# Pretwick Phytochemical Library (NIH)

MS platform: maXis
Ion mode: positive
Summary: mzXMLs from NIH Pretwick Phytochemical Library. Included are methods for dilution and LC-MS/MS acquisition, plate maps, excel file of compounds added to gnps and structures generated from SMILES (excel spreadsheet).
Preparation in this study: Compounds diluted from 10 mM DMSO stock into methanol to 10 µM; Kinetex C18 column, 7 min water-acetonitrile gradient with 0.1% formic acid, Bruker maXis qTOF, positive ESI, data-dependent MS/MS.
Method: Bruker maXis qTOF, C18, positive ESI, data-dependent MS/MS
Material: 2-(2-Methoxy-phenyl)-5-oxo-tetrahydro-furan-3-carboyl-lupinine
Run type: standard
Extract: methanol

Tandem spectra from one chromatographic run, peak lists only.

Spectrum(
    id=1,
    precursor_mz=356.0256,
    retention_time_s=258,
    mzs=np.array([95.0907, 109.1115, 121.0654, 130.0773, 135.9787, 146.1101, 151.0762, 158.0778, 159.0795, 162.1024, 171.1083, 174.0657, 189.0878, 208.0879, 224.0847, 251.1044, 268.3102, 282.1307]),
    intensities=np.array([22.07, 21.59, 100.00, 30.52, 23.94, 23.94, 34.28, 21.59, 21.13, 24.41, 21.13, 26.29, 21.59, 23.47, 21.13, 30.98, 22.53, 35.21])
)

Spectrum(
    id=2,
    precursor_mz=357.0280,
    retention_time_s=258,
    mzs=np.array([99.9388, 109.0657, 121.0647, 122.0656, 128.0672, 131.0474, 136.0576, 156.0531, 174.0737, 185.1358, 189.0923, 190.1000, 192.0092, 214.9069, 239.0850, 246.1935, 251.1080, 252.0880]),
    intensities=np.array([45.26, 35.03, 100.00, 40.14, 32.84, 29.93, 40.87, 33.57, 43.07, 34.30, 56.93, 32.13, 34.30, 32.13, 37.96, 32.13, 33.57, 33.57])
)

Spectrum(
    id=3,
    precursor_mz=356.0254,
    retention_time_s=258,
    mzs=np.array([106.0400, 121.0638, 151.0786, 158.0710, 173.0770, 174.0576, 176.1487, 189.0983, 196.1125, 222.0999, 239.1097, 240.0862, 247.0531, 250.1000, 266.1316, 267.1347, 297.1394, 354.2684]),
    intensities=np.array([22.16, 100.00, 27.54, 25.76, 22.16, 22.75, 25.15, 41.31, 22.16, 21.56, 25.15, 23.35, 27.54, 23.35, 22.75, 29.35, 26.95, 25.76])
)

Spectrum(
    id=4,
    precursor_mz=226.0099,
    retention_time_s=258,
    mzs=np.array([110.0968, 111.0975, 113.9667, 122.0347, 129.8799, 131.9911, 137.0345, 154.0645, 155.0819, 159.9809, 165.0597, 167.0776, 168.0862, 176.2121, 178.9625, 183.0678, 184.0769, 221.0111]),
    intensities=np.array([44.75, 37.13, 41.89, 38.09, 48.56, 42.85, 35.23, 100.00, 36.18, 42.85, 41.89, 40.94, 50.49, 34.28, 40.94, 35.23, 91.41, 43.80])
)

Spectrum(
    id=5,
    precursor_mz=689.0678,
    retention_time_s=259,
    mzs=np.array([112.8709, 174.0944, 175.0647, 203.0515, 206.1374, 276.9594, 298.7660, 307.1421, 316.3522, 317.0641, 356.1455, 357.1513, 358.1472, 359.2795, 373.9002, 487.2172, 537.7542, 628.9449]),
    intensities=np.array([4.45, 5.54, 5.41, 5.78, 4.93, 4.57, 4.93, 4.93, 4.33, 5.90, 100.00, 17.69, 13.12, 4.93, 4.57, 5.54, 4.57, 6.26])
)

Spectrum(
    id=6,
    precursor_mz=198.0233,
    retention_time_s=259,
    mzs=np.array([105.0687, 113.1036, 114.1368, 118.9797, 129.0534, 138.9597, 139.9575, 149.0648, 154.0666, 154.8868, 155.0776, 166.0668, 170.0712, 174.9766, 176.9738, 195.0854, 196.1042]),
    intensities=np.array([39.99, 31.57, 43.16, 28.42, 33.69, 57.91, 32.64, 18.95, 100.00, 47.36, 36.84, 34.74, 14.73, 45.26, 37.89, 57.91, 37.89])
)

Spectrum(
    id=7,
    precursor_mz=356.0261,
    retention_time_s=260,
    mzs=np.array([110.0929, 111.0976, 121.0664, 159.0414, 165.0681, 190.1028, 226.0803, 232.1292, 236.0971, 270.0639, 274.1216, 286.8874, 299.0999, 308.1615, 353.1306]),
    intensities=np.array([41.67, 58.36, 100.00, 66.67, 44.05, 53.57, 60.74, 61.90, 58.36, 38.10, 57.14, 30.95, 36.90, 48.81, 50.00])
)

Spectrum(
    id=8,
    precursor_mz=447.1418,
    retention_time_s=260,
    mzs=np.array([127.0718, 191.0067, 197.0194, 231.0328, 232.8454, 266.1143, 298.1575, 306.0340, 363.9081, 405.1975]),
    intensities=np.array([60.74, 76.77, 73.23, 98.26, 33.94, 73.23, 100.00, 55.35, 73.23, 85.74])
)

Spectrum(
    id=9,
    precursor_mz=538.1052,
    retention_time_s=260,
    mzs=np.array([110.0720, 178.1184, 202.2359, 205.0815, 205.1305, 207.1417, 208.0938, 223.1125, 257.9124, 275.0450, 341.2125, 346.9272, 356.1410, 357.1518, 455.5438, 508.2585, 536.2139, 536.3522]),
    intensities=np.array([21.51, 22.09, 30.22, 26.17, 100.00, 20.35, 19.19, 22.67, 19.19, 26.73, 25.00, 23.84, 55.81, 23.84, 24.41, 29.66, 18.60, 24.41])
)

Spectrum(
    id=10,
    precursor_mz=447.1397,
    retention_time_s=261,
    mzs=np.array([110.0972, 152.1595, 178.1196, 205.1288, 206.1433, 210.0825, 227.0480, 233.0339, 239.1407, 249.8611, 255.8901, 273.1637, 300.0370, 307.0378, 331.1812, 356.1518, 358.1453, 365.1586]),
    intensities=np.array([89.89, 54.24, 64.44, 100.00, 55.96, 61.05, 22.04, 71.21, 64.44, 8.48, 72.92, 52.57, 72.92, 45.80, 44.09, 40.70, 54.24, 62.72])
)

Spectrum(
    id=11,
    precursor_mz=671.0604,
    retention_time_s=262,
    mzs=np.array([110.1010, 152.1036, 194.0224, 209.0194, 252.0176, 265.1122, 287.7445, 289.0999, 302.0226, 327.0542, 334.1614, 338.1362, 339.0837, 339.1349, 340.9370, 356.1461, 390.1012, 453.2151]),
    intensities=np.array([59.03, 43.43, 36.06, 42.63, 40.99, 36.89, 39.36, 41.80, 40.99, 50.83, 45.90, 100.00, 36.06, 40.99, 36.06, 47.53, 35.25, 36.06])
)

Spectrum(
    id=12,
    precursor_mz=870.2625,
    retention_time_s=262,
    mzs=np.array([135.0406, 197.9733, 208.8890, 251.1148, 338.1389, 356.1484, 357.1554, 372.8661, 374.0007, 385.9612, 448.1744, 496.0479, 511.0086, 537.3885, 539.3963, 567.0773, 710.7578, 751.1373]),
    intensities=np.array([33.59, 29.00, 40.45, 30.54, 39.70, 54.98, 31.30, 32.81, 29.76, 31.30, 32.06, 41.99, 30.54, 100.00, 39.70, 38.16, 33.59, 37.40])
)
